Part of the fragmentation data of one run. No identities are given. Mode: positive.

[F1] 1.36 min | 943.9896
[250.9124,9]
[315.9687,11]
[402.7753,13]
[442.9873,12]
[598.6772,19]
[745.1501,15]
[791.9224,11]
[799.8553,15]
[816.8524,12]
[827.9603,4]
[830.4893,5]
[840.1703,6]
[872.0595,13]
[943.9888,100]

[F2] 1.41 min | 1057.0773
[136.0730,19]
[155.0835,12]
[634.9573,12]
[650.6952,9]
[674.9399,12]
[720.7017,13]
[790.6684,9]
[836.6019,8]
[864.6252,6]
[915.0795,9]
[932.0007,8]
[935.3231,11]
[943.8386,8]
[943.9865,100]
[944.1323,10]
[944.9964,9]
[949.1750,9]
[1025.9747,9]

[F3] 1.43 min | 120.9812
[84.9590,100]
[102.9688,49]
[111.0445,25]
[120.9816,42]

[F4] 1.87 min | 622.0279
[265.9481,20]
[274.9211,12]
[292.9080,18]
[309.9518,14]
[311.9523,18]
[329.9580,16]
[334.9544,20]
[347.9809,11]
[351.9111,21]
[393.9756,14]
[395.9703,15]
[413.7687,16]
[496.9125,13]
[527.7820,13]
[529.1967,10]
[540.0034,22]
[587.9045,11]
[622.0312,100]

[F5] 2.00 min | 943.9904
[211.0932,15]
[396.8545,14]
[454.9587,11]
[534.9386,11]
[619.8680,9]
[668.2977,10]
[678.9346,13]
[685.8431,8]
[701.9793,11]
[703.1987,8]
[767.8649,23]
[815.7663,10]
[871.4545,8]
[893.7230,12]
[903.3219,10]
[913.8447,10]
[940.9895,11]
[943.9906,100]

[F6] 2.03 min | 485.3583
[102.0910,71]
[124.1169,23]
[127.0381,20]
[184.1680,18]
[197.0696,20]
[274.8845,18]
[302.1961,24]
[302.8404,17]
[312.2733,23]
[342.8286,31]
[374.3204,22]
[393.4102,24]
[394.8216,17]
[396.0215,17]
[410.4330,26]
[425.2008,24]
[435.0635,23]
[485.3578,100]

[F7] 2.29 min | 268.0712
[138.8258,18]
[154.0611,71]
[169.0514,100]
[181.0950,91]
[183.0647,68]
[185.0559,88]
[185.0822,100]
[185.1128,62]
[194.9038,56]
[207.1080,56]
[215.0381,62]
[237.0318,74]
[243.0638,18]
[249.2061,76]
[250.1627,71]
[250.9405,88]
[254.9638,74]

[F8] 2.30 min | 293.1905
[99.0499,31]
[102.0919,36]
[103.0960,24]
[123.1171,58]
[146.0506,24]
[163.0780,30]
[193.1478,54]
[202.1079,52]
[203.1151,26]
[228.1245,21]
[233.0658,31]
[248.9358,28]
[249.0929,18]
[251.0833,31]
[265.0625,19]
[266.9561,19]
[283.0808,27]
[293.1944,100]

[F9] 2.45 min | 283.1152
[123.1161,7]
[141.0920,6]
[144.0596,10]
[166.1335,13]
[174.9701,10]
[191.1269,6]
[211.1017,10]
[244.0423,9]
[249.1144,9]
[258.1466,8]
[259.0081,12]
[263.9187,11]
[264.0643,8]
[264.9258,8]
[265.1398,17]
[267.9098,12]
[281.1369,9]
[283.1157,100]

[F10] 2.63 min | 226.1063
[147.9674,15]
[164.0786,17]
[165.0187,20]
[191.1460,21]
[192.1413,20]
[202.0432,15]
[208.1664,18]
[215.0142,18]
[224.1291,13]
[226.1041,100]

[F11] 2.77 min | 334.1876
[113.0627,12]
[114.0636,6]
[195.0481,7]
[201.2120,5]
[220.1609,7]
[248.9448,9]
[255.9851,14]
[258.9056,11]
[263.1422,9]
[285.9053,12]
[289.1030,12]
[290.0281,9]
[294.8982,11]
[320.8835,9]
[334.1884,100]

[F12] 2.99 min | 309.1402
[109.1015,6]
[115.1060,4]
[131.0445,6]
[139.0506,8]
[140.0526,6]
[161.0977,6]
[170.9995,7]
[233.1446,6]
[271.1500,5]
[285.1079,8]
[287.9293,4]
[290.1232,6]
[290.9684,4]
[294.1806,5]
[304.0583,5]
[307.1496,5]
[307.1604,4]
[309.1436,100]

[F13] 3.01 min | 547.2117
[115.9592,12]
[129.1025,13]
[135.0782,16]
[211.0816,12]
[232.0996,12]
[254.0484,12]
[285.1310,100]
[286.1153,12]
[286.1380,11]
[292.1244,14]
[301.0964,13]
[305.0974,11]
[320.1598,13]
[365.1040,14]
[454.8311,11]
[489.1167,17]
[545.2684,26]
[547.2162,28]

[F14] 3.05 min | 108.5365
[96.3764,5]
[98.5129,100]
[99.5319,33]
[100.0292,14]

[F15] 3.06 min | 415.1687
[185.0474,11]
[189.0155,11]
[217.0779,16]
[236.0451,11]
[249.0986,15]
[258.1050,10]
[258.1946,10]
[261.0246,9]
[267.1182,12]
[269.1302,11]
[289.0953,9]
[337.2065,9]
[340.1531,19]
[355.1379,100]
[356.1424,52]
[367.1386,10]
[381.4627,16]
[406.1675,15]

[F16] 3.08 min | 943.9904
[127.0291,21]
[136.0612,20]
[283.2041,24]
[348.1328,31]
[361.1570,25]
[363.1808,18]
[365.1355,19]
[365.1964,18]
[367.1982,20]
[391.1815,19]
[479.5184,23]
[524.0684,21]
[535.0946,19]
[644.9464,22]
[781.8334,19]
[806.3395,24]
[832.0392,19]
[943.9908,100]

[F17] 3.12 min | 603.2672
[184.0710,15]
[197.0782,13]
[221.0454,16]
[227.0615,31]
[245.0648,21]
[246.0720,14]
[247.0695,14]
[251.0957,17]
[263.0791,37]
[307.1463,14]
[309.1039,14]
[312.0660,18]
[375.0416,19]
[415.1656,100]
[416.1613,25]
[434.2008,18]
[441.1387,15]
[446.1328,17]

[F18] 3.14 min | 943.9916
[181.1135,11]
[295.1240,12]
[351.0001,11]
[357.8647,11]
[395.4790,13]
[440.1504,11]
[513.2161,10]
[530.8975,13]
[553.4039,10]
[603.1955,11]
[610.1241,10]
[628.9147,13]
[773.6590,15]
[790.9201,11]
[840.8002,13]
[846.1154,16]
[852.4354,10]
[943.9953,100]

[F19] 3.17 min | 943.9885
[192.0753,19]
[292.1756,25]
[310.1411,19]
[354.2011,21]
[358.0381,20]
[381.0626,21]
[445.1405,19]
[494.9965,25]
[522.1878,19]
[632.6760,34]
[634.9973,21]
[802.8043,31]
[803.9614,19]
[811.9202,36]
[819.9865,26]
[831.0123,22]
[832.5515,21]
[943.9968,100]

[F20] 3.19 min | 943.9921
[229.1511,14]
[231.0694,16]
[242.0679,14]
[306.0862,12]
[345.1337,15]
[436.9601,16]
[473.1906,13]
[527.1555,11]
[537.9368,12]
[578.5935,14]
[607.8391,14]
[627.3875,10]
[788.7656,11]
[856.5514,18]
[884.3236,11]
[887.2575,11]
[897.9313,20]
[943.9874,100]

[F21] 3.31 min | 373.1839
[166.0590,10]
[183.0939,13]
[210.1306,4]
[222.8936,17]
[239.1207,15]
[263.1298,11]
[269.9704,14]
[283.9587,10]
[290.2924,18]
[292.8224,11]
[300.8820,10]
[321.8650,9]
[330.2000,9]
[335.0487,8]
[368.1313,9]
[371.1637,14]
[371.2097,12]
[373.1841,100]

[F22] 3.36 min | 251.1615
[153.0909,17]
[175.1440,18]
[175.9699,19]
[207.0589,15]
[217.0897,17]
[227.9707,21]
[231.9297,31]
[234.0423,17]
[234.9543,32]
[235.0945,25]
[239.9376,15]
[249.0201,21]
[251.1642,100]

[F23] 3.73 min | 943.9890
[297.1151,15]
[331.1201,14]
[335.0381,14]
[399.2184,16]
[466.1643,20]
[482.2221,16]
[503.1512,16]
[505.0425,18]
[537.1563,14]
[588.6821,12]
[728.0714,14]
[736.9592,14]
[779.2192,16]
[818.9432,17]
[824.6235,17]
[914.6756,25]
[916.7969,27]
[943.9890,100]

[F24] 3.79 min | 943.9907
[165.0545,10]
[185.0554,10]
[242.1326,8]
[319.1162,10]
[419.0672,9]
[455.8419,10]
[507.9865,11]
[547.8190,11]
[550.1661,8]
[599.6761,9]
[601.2084,10]
[633.7625,11]
[669.4761,9]
[816.0837,12]
[817.1877,9]
[851.6844,9]
[915.7949,8]
[943.9898,100]

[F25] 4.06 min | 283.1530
[115.0718,15]
[124.0882,17]
[177.0177,13]
[205.0865,17]
[237.1848,12]
[245.1356,12]
[261.0667,20]
[263.0848,10]
[265.1205,22]
[265.1757,14]
[274.0665,20]
[281.1905,8]
[283.1521,100]

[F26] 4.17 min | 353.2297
[129.0503,17]
[181.0838,20]
[197.2260,15]
[207.0243,12]
[209.1156,17]
[253.0175,8]
[270.8709,17]
[291.0732,18]
[291.2024,13]
[295.1578,20]
[308.9038,12]
[311.3236,24]
[313.0160,22]
[319.1411,19]
[334.1051,17]
[346.1846,18]
[351.2100,24]
[353.2273,100]

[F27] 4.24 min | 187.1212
[75.9560,22]
[115.9987,23]
[127.9826,26]
[163.1134,15]
[169.0726,18]
[179.0477,31]
[187.1199,100]

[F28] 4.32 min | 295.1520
[90.9763,25]
[97.1032,16]
[187.0033,16]
[212.8997,17]
[213.9675,30]
[240.9816,8]
[241.0094,13]
[241.2847,10]
[243.9399,25]
[267.0568,20]
[273.0982,31]
[279.1939,17]
[284.1336,37]
[285.9155,21]
[287.1223,21]
[293.2216,16]
[295.1506,100]

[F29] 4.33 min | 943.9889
[166.8865,14]
[167.0331,19]
[177.1157,15]
[179.0690,14]
[209.0639,16]
[371.1524,18]
[374.1086,16]
[412.9789,14]
[482.6725,14]
[483.7975,21]
[555.7908,23]
[607.2153,14]
[653.7055,15]
[660.1828,19]
[722.0010,14]
[783.7617,22]
[845.0900,14]
[943.9957,100]

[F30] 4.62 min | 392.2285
[113.0608,100]
[134.1241,4]
[135.0783,13]
[240.2279,18]
[267.1870,11]
[289.0287,18]
[312.8334,9]
[321.2477,15]
[334.1676,14]
[344.1245,10]
[353.0703,19]
[354.8649,8]
[363.6559,35]
[365.0662,17]
[371.2180,10]
[375.2114,14]
[377.2393,19]
[392.2335,18]

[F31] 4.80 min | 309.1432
[99.0457,86]
[127.0739,57]
[145.0651,61]
[155.0387,61]
[157.0562,57]
[172.0608,75]
[179.0982,50]
[189.1085,50]
[207.0702,66]
[217.0396,70]
[259.1169,41]
[262.9069,68]
[267.1116,82]
[288.9164,41]
[292.9279,61]
[293.2169,55]
[298.8885,64]
[307.1480,100]

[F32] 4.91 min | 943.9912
[245.0643,14]
[249.1464,12]
[266.1499,15]
[285.1352,16]
[371.0036,20]
[376.0378,12]
[525.1143,12]
[620.1120,15]
[639.2509,17]
[697.0610,16]
[762.2917,16]
[787.9000,12]
[794.3303,19]
[865.8448,17]
[886.7724,11]
[923.4796,13]
[941.4736,12]
[943.9907,100]

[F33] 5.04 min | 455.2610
[176.1523,27]
[223.1406,29]
[257.0888,25]
[263.1656,26]
[287.1660,36]
[303.2705,28]
[320.8657,22]
[360.3593,27]
[362.0928,31]
[405.1651,23]
[419.5041,30]
[426.8411,31]
[427.3226,25]
[428.8307,23]
[437.2556,30]
[440.2381,25]
[453.1806,23]
[455.2647,100]

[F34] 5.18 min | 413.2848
[97.0306,14]
[107.0847,14]
[119.0861,100]
[120.0888,14]
[129.0550,11]
[135.0786,31]
[205.1548,23]
[243.1223,15]
[263.1332,11]
[281.1372,18]
[329.7950,20]
[336.8886,20]
[359.2221,12]
[378.8691,11]
[390.3629,12]
[403.0112,14]
[411.2337,13]
[413.2868,34]

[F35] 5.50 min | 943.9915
[216.9109,15]
[351.2427,18]
[405.1331,17]
[409.2602,16]
[437.1682,15]
[489.0023,17]
[549.1910,21]
[559.0165,15]
[604.7595,16]
[642.2795,15]
[665.2534,18]
[667.4073,21]
[719.1894,15]
[849.6992,15]
[905.8554,16]
[915.6998,17]
[929.5398,15]
[943.9892,100]

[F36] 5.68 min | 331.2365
[83.0191,13]
[95.0731,9]
[115.9902,9]
[163.0067,13]
[173.1155,9]
[182.9353,11]
[185.0179,9]
[212.8591,14]
[237.2157,11]
[269.1241,13]
[271.0583,9]
[271.2041,100]
[272.1869,9]
[291.9035,16]
[295.8603,10]
[315.2404,10]
[329.1700,9]
[329.2026,13]

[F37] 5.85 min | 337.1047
[87.0442,18]
[173.1706,4]
[193.0842,14]
[253.2051,20]
[258.1951,14]
[274.1064,20]
[318.1856,14]
[319.1953,22]
[335.2171,12]
[335.2645,12]
[337.1053,100]

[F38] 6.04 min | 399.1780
[105.0707,15]
[132.0663,15]
[147.0799,22]
[165.1571,18]
[198.1139,20]
[210.9139,25]
[219.0484,23]
[233.9175,16]
[239.2411,16]
[261.0474,16]
[269.0096,22]
[291.2810,25]
[296.2939,41]
[298.3109,18]
[332.9527,14]
[351.1942,16]
[382.3282,18]
[399.1791,100]

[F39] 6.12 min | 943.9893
[416.2233,15]
[439.2028,14]
[443.2018,18]
[449.2932,20]
[523.1716,15]
[524.1787,18]
[533.3234,15]
[535.2706,17]
[583.7066,17]
[604.9901,17]
[666.8419,22]
[718.8054,20]
[742.8371,21]
[793.7796,17]
[923.4121,19]
[941.5155,20]
[942.0044,15]
[943.9940,100]

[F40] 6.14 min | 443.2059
[136.0102,9]
[239.0193,9]
[291.1755,10]
[310.8813,9]
[320.1775,10]
[320.2630,11]
[357.1868,10]
[359.0863,8]
[363.2491,9]
[381.2773,13]
[382.2791,12]
[395.8353,9]
[410.0137,9]
[411.1597,9]
[419.1818,10]
[425.2255,14]
[440.8524,9]
[443.2052,100]

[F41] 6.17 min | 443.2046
[123.0807,11]
[142.9359,9]
[155.1428,10]
[195.0617,11]
[195.1146,11]
[205.1575,8]
[211.1218,10]
[263.1523,10]
[317.2441,9]
[323.2669,9]
[335.2163,8]
[363.2566,11]
[367.9669,10]
[401.2258,10]
[420.2421,9]
[424.2237,11]
[437.1913,10]
[443.2055,100]

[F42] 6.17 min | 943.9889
[125.1016,25]
[159.1143,23]
[207.0988,22]
[342.2571,21]
[446.2077,35]
[461.0055,23]
[463.7418,30]
[485.9545,23]
[502.3378,22]
[683.8253,32]
[705.4174,23]
[733.8097,22]
[734.3817,22]
[758.7635,33]
[765.0740,22]
[797.3503,29]
[941.4097,24]
[943.9879,100]

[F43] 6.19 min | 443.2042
[124.9880,9]
[196.1256,8]
[257.2378,9]
[263.9993,12]
[267.1636,9]
[268.2975,16]
[296.0205,8]
[339.8334,13]
[350.0450,10]
[352.1757,10]
[363.3141,24]
[364.2630,9]
[364.3041,9]
[402.1636,8]
[413.1848,11]
[419.1850,19]
[426.1001,9]
[443.2063,100]

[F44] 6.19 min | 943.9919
[193.0892,20]
[267.1668,24]
[357.1826,18]
[384.1978,31]
[439.2059,20]
[440.0995,27]
[443.2049,20]
[444.2116,22]
[569.3129,37]
[572.0198,19]
[578.4583,24]
[667.3289,25]
[712.6342,25]
[744.3232,33]
[771.4271,24]
[897.4940,20]
[913.4337,20]
[943.9885,100]

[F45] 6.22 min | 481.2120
[117.0842,26]
[183.1181,21]
[223.1909,28]
[241.1419,21]
[243.0476,21]
[243.1593,23]
[251.0794,28]
[253.2108,19]
[261.1640,25]
[269.1758,44]
[279.1900,21]
[294.8397,34]
[324.8264,27]
[393.2598,21]
[401.2554,76]
[401.7605,21]
[434.1664,21]
[481.2138,100]

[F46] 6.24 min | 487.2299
[177.0972,7]
[183.0969,7]
[243.1753,8]
[255.1575,9]
[265.1887,7]
[280.9068,7]
[292.1824,8]
[303.8639,7]
[339.1736,11]
[347.0342,8]
[360.2119,8]
[367.2687,10]
[386.8574,8]
[396.2993,7]
[407.3394,13]
[458.2524,10]
[484.4770,7]
[487.2320,100]

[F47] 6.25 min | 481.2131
[200.9692,12]
[225.1601,12]
[243.1617,23]
[259.1533,11]
[261.1703,15]
[279.1705,12]
[305.1939,14]
[313.2139,11]
[331.2129,24]
[369.1679,14]
[375.2404,11]
[382.1480,11]
[402.2757,12]
[436.9851,13]
[441.0492,16]
[455.1945,11]
[460.3223,12]
[481.2117,100]

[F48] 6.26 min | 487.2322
[89.0623,9]
[142.9361,11]
[187.0332,17]
[221.1875,12]
[246.9693,11]
[251.1430,11]
[255.2338,12]
[309.2614,11]
[317.2092,9]
[353.1750,9]
[366.2657,12]
[383.2778,9]
[405.2895,9]
[407.3297,22]
[426.3764,9]
[439.2277,10]
[470.3618,9]
[487.2299,100]

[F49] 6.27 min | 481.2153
[176.9965,20]
[221.1194,23]
[233.0758,22]
[277.0981,18]
[287.1925,18]
[305.1984,23]
[331.3921,27]
[357.2311,29]
[366.0942,19]
[375.2411,39]
[375.9601,20]
[398.9719,23]
[401.2612,31]
[419.2646,39]
[420.2795,26]
[437.1933,23]
[470.8240,22]
[481.2138,100]

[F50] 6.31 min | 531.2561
[81.0728,17]
[153.1282,12]
[233.1722,12]
[292.1794,15]
[317.1776,12]
[333.1675,12]
[338.2833,15]
[344.2578,11]
[394.8619,15]
[412.3161,21]
[427.3315,16]
[434.0390,15]
[451.2966,14]
[468.7958,12]
[500.4574,18]
[513.3206,12]
[528.2997,13]
[531.2601,100]

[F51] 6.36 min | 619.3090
[149.0162,7]
[216.1083,5]
[239.0918,8]
[320.2281,5]
[385.1013,5]
[433.2844,6]
[435.2224,6]
[442.8292,5]
[467.0039,5]
[481.2395,7]
[498.3304,6]
[499.3614,9]
[500.3622,8]
[515.3475,6]
[539.3518,6]
[555.0270,8]
[568.2747,8]
[619.3104,100]

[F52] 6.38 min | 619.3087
[87.0572,7]
[147.1210,5]
[265.1028,5]
[275.1227,6]
[353.1116,6]
[353.1976,7]
[371.2181,5]
[372.7968,5]
[432.4761,8]
[499.3628,13]
[500.3528,9]
[540.3475,5]
[570.4030,7]
[582.2065,5]
[598.3761,6]
[605.3478,6]
[610.3018,5]
[619.3104,100]

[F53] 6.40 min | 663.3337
[131.0878,7]
[201.0708,8]
[394.8614,9]
[453.9567,8]
[479.8896,8]
[497.8094,7]
[499.3589,8]
[543.3820,13]
[544.3502,8]
[544.3810,8]
[545.3754,10]
[583.4462,8]
[584.4569,9]
[585.4443,7]
[599.3502,9]
[660.8995,7]
[661.3962,8]
[663.3370,100]

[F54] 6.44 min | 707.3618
[187.1668,11]
[281.9258,15]
[283.1208,13]
[310.1272,12]
[311.2645,17]
[313.2211,11]
[329.2676,11]
[385.2690,11]
[391.2885,11]
[407.1119,9]
[489.2184,15]
[540.3553,14]
[546.5717,10]
[587.4236,24]
[588.4209,11]
[605.4212,9]
[613.4247,11]
[707.3631,100]

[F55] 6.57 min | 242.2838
[111.1263,100]
[143.9927,37]
[185.9018,90]
[187.1475,53]
[232.0420,79]
[236.8720,50]

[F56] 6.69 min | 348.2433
[97.0638,80]
[97.0991,55]
[109.1033,77]
[123.1173,75]
[157.1185,55]
[177.1790,55]
[219.2042,100]
[252.1186,73]
[253.0270,70]
[255.2397,55]
[311.1902,84]
[311.2427,84]
[312.2519,70]
[329.1944,68]
[329.2792,68]
[330.2740,57]
[333.2902,57]
[348.2433,61]

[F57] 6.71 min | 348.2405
[85.1023,29]
[112.0709,44]
[131.0034,20]
[149.1326,20]
[211.0613,14]
[223.0603,29]
[229.0756,24]
[231.0692,38]
[238.2287,29]
[239.1733,36]
[245.0701,33]
[293.1771,36]
[311.1861,100]
[329.1625,21]
[329.1914,38]
[329.2167,25]
[330.3885,29]
[331.3122,23]

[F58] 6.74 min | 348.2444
[131.0033,87]
[137.0503,42]
[185.0474,94]
[219.9894,94]
[255.2305,74]
[267.1183,97]
[294.1803,97]
[309.0930,55]
[311.1960,100]
[317.1131,77]
[329.2057,48]
[329.2599,48]
[332.2115,61]

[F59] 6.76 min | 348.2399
[135.1266,45]
[149.1275,47]
[155.0634,60]
[159.1168,55]
[167.1513,62]
[220.2226,49]
[223.0510,47]
[231.1507,47]
[237.2185,100]
[249.0733,53]
[255.2255,58]
[311.1857,47]
[312.2589,47]
[317.0738,47]
[327.1598,47]
[330.2756,85]
[333.2393,56]
[348.2407,98]

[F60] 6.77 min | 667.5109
[230.1342,7]
[337.1083,15]
[338.1069,13]
[339.1142,7]
[339.2489,89]
[340.2538,28]
[342.2422,8]
[348.2459,9]
[351.2508,100]
[351.3478,8]
[352.2475,26]
[487.3822,9]
[506.3692,8]
[507.4883,9]
[512.3858,8]
[644.6049,8]
[663.4557,8]
[665.1341,9]

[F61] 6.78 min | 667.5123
[213.9410,10]
[223.0334,10]
[230.1377,12]
[287.0578,10]
[299.1814,11]
[311.1833,11]
[337.1068,24]
[338.1115,19]
[339.2495,65]
[340.2524,18]
[348.2421,14]
[351.2520,100]
[352.2551,13]
[454.7672,12]
[639.6975,13]
[644.6987,13]
[664.4517,11]
[665.4454,17]

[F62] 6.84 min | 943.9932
[353.1744,17]
[383.2031,12]
[402.2037,16]
[479.2000,10]
[489.2923,10]
[572.2772,10]
[691.3815,11]
[730.4258,11]
[736.7852,13]
[737.3474,11]
[772.3401,13]
[773.4807,12]
[840.5276,10]
[849.6921,16]
[863.0550,13]
[910.4811,10]
[923.9851,11]
[944.0008,100]

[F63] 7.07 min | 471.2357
[175.0623,16]
[268.8690,20]
[275.7536,5]
[294.8742,20]
[348.2593,16]
[350.1721,24]
[391.2802,37]
[391.3349,17]
[392.3130,20]
[392.3484,22]
[396.8185,9]
[437.1930,20]
[441.1953,14]
[469.3513,25]
[471.2381,100]

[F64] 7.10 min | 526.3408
[85.1041,12]
[177.0891,10]
[254.1498,15]
[261.1341,8]
[286.2217,9]
[335.2457,8]
[381.2917,9]
[403.2391,12]
[428.2511,8]
[435.3710,8]
[447.2612,12]
[483.2325,11]
[485.1893,14]
[497.7603,10]
[507.3676,9]
[523.8589,8]
[524.2920,9]
[526.3356,100]

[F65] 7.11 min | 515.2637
[133.0789,22]
[175.0966,22]
[177.1108,19]
[212.1273,23]
[221.1370,18]
[241.2605,20]
[308.7221,20]
[376.8947,23]
[399.2778,21]
[413.1285,18]
[421.2391,25]
[435.3710,19]
[456.7016,24]
[483.3113,23]
[490.3136,32]
[512.2012,20]
[512.2328,25]
[515.2635,100]

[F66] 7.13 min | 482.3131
[85.1024,15]
[89.0586,15]
[91.0657,15]
[133.0880,19]
[174.0732,20]
[177.1103,20]
[188.1024,22]
[203.1008,25]
[210.1078,19]
[275.0731,16]
[283.1778,15]
[285.2862,20]
[311.2048,16]
[375.2153,16]
[377.2123,40]
[471.3358,22]
[471.8316,19]
[482.3152,100]

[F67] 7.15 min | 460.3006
[89.0613,17]
[107.0704,14]
[127.1482,14]
[133.0859,24]
[144.0812,17]
[218.9335,14]
[232.1271,15]
[285.2761,17]
[289.1641,16]
[290.9651,19]
[331.1782,12]
[351.2204,18]
[351.7094,19]
[371.7706,13]
[375.1940,14]
[377.2199,19]
[449.3057,17]
[460.3027,100]

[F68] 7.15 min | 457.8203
[89.0567,60]
[111.1201,57]
[133.0858,76]
[177.1155,79]
[196.0814,57]
[199.1356,81]
[254.1501,93]
[323.1422,71]
[329.3144,60]
[330.2547,64]
[333.1927,100]
[351.2166,83]
[351.7281,71]
[400.0625,62]
[437.2599,60]
[449.3047,95]
[449.8000,79]
[453.8635,64]

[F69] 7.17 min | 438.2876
[85.1041,14]
[89.0609,22]
[133.0828,32]
[135.0712,15]
[177.1140,29]
[189.1059,14]
[218.1296,12]
[271.1924,13]
[289.1401,16]
[329.2094,12]
[337.1079,12]
[369.7495,20]
[372.2620,13]
[377.2080,14]
[428.7603,16]
[435.7773,14]
[436.2913,22]
[438.2852,100]

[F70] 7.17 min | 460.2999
[99.1052,18]
[117.0929,19]
[122.0996,16]
[175.0966,17]
[177.1173,18]
[189.0484,12]
[283.1741,14]
[287.1490,18]
[299.0851,14]
[312.1642,11]
[351.1977,28]
[437.2387,11]
[443.2851,15]
[449.2969,23]
[457.7918,16]
[458.3075,18]
[458.3501,17]
[460.3008,100]

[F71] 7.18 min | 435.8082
[85.1041,39]
[89.0585,100]
[90.0630,44]
[91.0522,40]
[91.0732,39]
[133.0904,43]
[156.1790,39]
[177.1262,43]
[180.1045,40]
[227.1055,50]
[236.0880,42]
[254.1404,46]
[315.2293,35]
[333.1924,36]
[334.1928,36]
[352.2322,39]
[377.2273,33]
[378.2182,51]

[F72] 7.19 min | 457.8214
[133.0904,66]
[149.1350,79]
[165.0700,53]
[177.1395,100]
[197.2234,47]
[267.1118,66]
[324.1271,61]
[324.8123,95]
[329.2383,37]
[331.1200,95]
[347.1490,47]
[365.1572,82]
[371.8586,58]
[389.0773,68]
[401.7808,58]
[436.3647,53]
[438.8643,50]
[456.1783,47]

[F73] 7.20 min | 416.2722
[133.0812,11]
[177.1182,13]
[212.2462,14]
[231.1084,9]
[237.2245,10]
[282.8792,15]
[285.2354,13]
[294.6826,18]
[295.2649,17]
[299.2124,16]
[332.2151,14]
[332.7889,11]
[354.2645,10]
[397.2906,10]
[414.2828,12]
[414.3372,15]
[414.4409,11]
[416.2718,100]

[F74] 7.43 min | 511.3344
[85.0985,12]
[87.0402,16]
[133.1569,23]
[159.1068,12]
[177.1048,11]
[185.8771,11]
[194.0977,12]
[215.1455,15]
[232.1236,19]
[234.9294,13]
[283.1704,16]
[289.1635,12]
[290.1667,13]
[423.0308,17]
[442.4128,24]
[502.6769,12]
[509.3278,16]
[511.3318,100]

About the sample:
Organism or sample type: Homo sapiens
Mass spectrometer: maXis
Method: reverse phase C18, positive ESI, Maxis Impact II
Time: Week 7
Clinical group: healthy
Material: skin swab, chest
Study: Lululemon clothes study
MassIVE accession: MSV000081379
